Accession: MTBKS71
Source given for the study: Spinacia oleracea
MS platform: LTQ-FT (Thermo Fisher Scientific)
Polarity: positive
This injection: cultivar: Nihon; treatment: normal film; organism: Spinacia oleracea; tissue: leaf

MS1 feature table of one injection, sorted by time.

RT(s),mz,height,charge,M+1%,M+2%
1582,350.117,2.5e4,1,21,-
1582,1124.685,2.3e4,-,-,-
1582,1139.656,1.6e4,-,-,-
1582,308.001,1.3e4,-,-,-
1584,541.282,1.6e4,-,-,-
1588,789.825,1.7e4,-,-,-
1588,425.297,9.7e3,-,-,-
1588,502.624,8.9e3,-,-,-
1588,359.735,7.9e3,-,-,-
1589,614.318,1.6e4,-,-,-
1589,691.106,1.5e4,-,-,-
1589,1414.652,1.5e4,-,-,-
1589,1119.525,1.4e4,1,56,-
1589,552.888,1.1e4,-,-,-
1589,425.303,8.4e3,-,-,-
1591,691.087,2.0e4,-,-,-
1591,552.876,1.5e4,-,-,-
1591,1105.730,1.2e4,-,-,-
1591,502.617,1.1e4,-,-,-
1591,309.998,1.1e4,-,-,-
1591,921.449,1.1e4,-,-,-
1591,394.914,1.0e4,-,-,-
1593,377.217,2.3e4,-,-,-
1593,781.295,9.8e3,-,-,-
1593,1125.688,9.2e3,-,-,-
1593,460.730,9.1e3,-,-,-
1595,679.370,1.1e4,-,-,-
1597,1282.611,1.3e4,-,-,-
1597,1382.144,1.3e4,-,-,-
1597,551.353,1.3e4,2,72,-
1597,825.428,9.1e3,1,45,-
1597,382.030,8.5e3,-,-,-
1600,789.813,1.5e4,-,-,-
1600,354.192,8.1e3,-,-,-
1602,810.856,7.8e3,-,-,-
1604,1140.660,1.3e4,-,-,-
1604,926.493,1.2e4,-,-,-
1604,811.058,9.3e3,-,-,-
1606,763.283,2.6e4,-,-,-
1606,614.273,1.8e4,-,-,-
1606,779.279,1.5e4,1,51,-
1606,552.851,1.5e4,-,-,-
1606,921.403,1.1e4,-,-,-
1606,502.593,1.0e4,-,-,-
1606,382.030,9.2e3,-,-,-
1606,926.634,9.1e3,-,-,-
1609,309.998,8.5e3,-,-,-
1609,249.206,8.1e3,-,-,-
1611,1120.732,1.3e4,-,-,-
1611,502.588,9.7e3,-,-,-
1613,572.265,2.1e4,-,-,-
1613,1263.568,2.1e4,1,51,-
1613,541.282,1.9e4,-,-,-
1615,789.793,1.8e4,-,-,-
1615,1382.105,1.2e4,-,-,-
1617,691.080,1.8e4,-,-,-
1619,812.416,2.7e4,-,-,-
1619,503.338,2.3e4,-,-,-
1619,1283.589,2.1e4,1,89,-
1619,552.847,1.7e4,-,-,-
1619,957.472,1.4e4,-,-,-
1619,1105.676,1.3e4,-,-,-
1619,394.895,1.3e4,-,-,-
1619,632.789,1.2e4,2,70,-
1619,460.709,1.1e4,-,-,-
1619,962.810,9.4e3,-,-,-
1619,368.569,8.6e3,-,-,-
1619,224.186,7.9e3,-,-,-
1621,236.184,2.5e4,-,-,-
1621,394.899,1.3e4,-,-,-
1623,691.045,1.9e4,-,-,-
1623,614.263,1.6e4,-,-,-
1623,789.764,1.4e4,-,-,-
1623,653.136,1.2e4,-,-,-
1623,502.582,1.0e4,-,-,-
1623,394.888,9.5e3,-,-,-
1623,460.700,8.8e3,-,-,-
1623,691.029,8.3e3,-,-,-
1626,1189.708,1.1e4,-,-,-
1628,987.482,1.9e4,1,47,-
1628,971.488,1.8e4,1,72,-
1628,1151.545,1.6e4,1,76,-
1628,807.347,1.1e4,-,-,-
1628,1189.560,1.1e4,-,-,-
1628,661.360,9.7e3,-,-,-
1628,1377.183,7.7e3,-,-,-
1630,1105.702,1.2e4,-,-,-
1632,691.077,2.0e4,-,-,-
1632,552.865,1.6e4,-,-,-
1632,1437.185,7.9e3,-,-,-
1634,1103.106,1.2e4,2,98,-
1634,1231.879,8.3e3,-,-,-
1634,368.574,8.2e3,-,-,-
1636,614.299,2.0e4,-,-,-
1636,394.909,1.3e4,-,-,-
1636,381.036,1.1e4,-,-,-
1636,1102.854,1.0e4,2,175,-
1636,612.209,8.7e3,-,-,-
1636,934.923,8.1e3,-,-,-
1637,1124.685,2.2e4,-,-,-
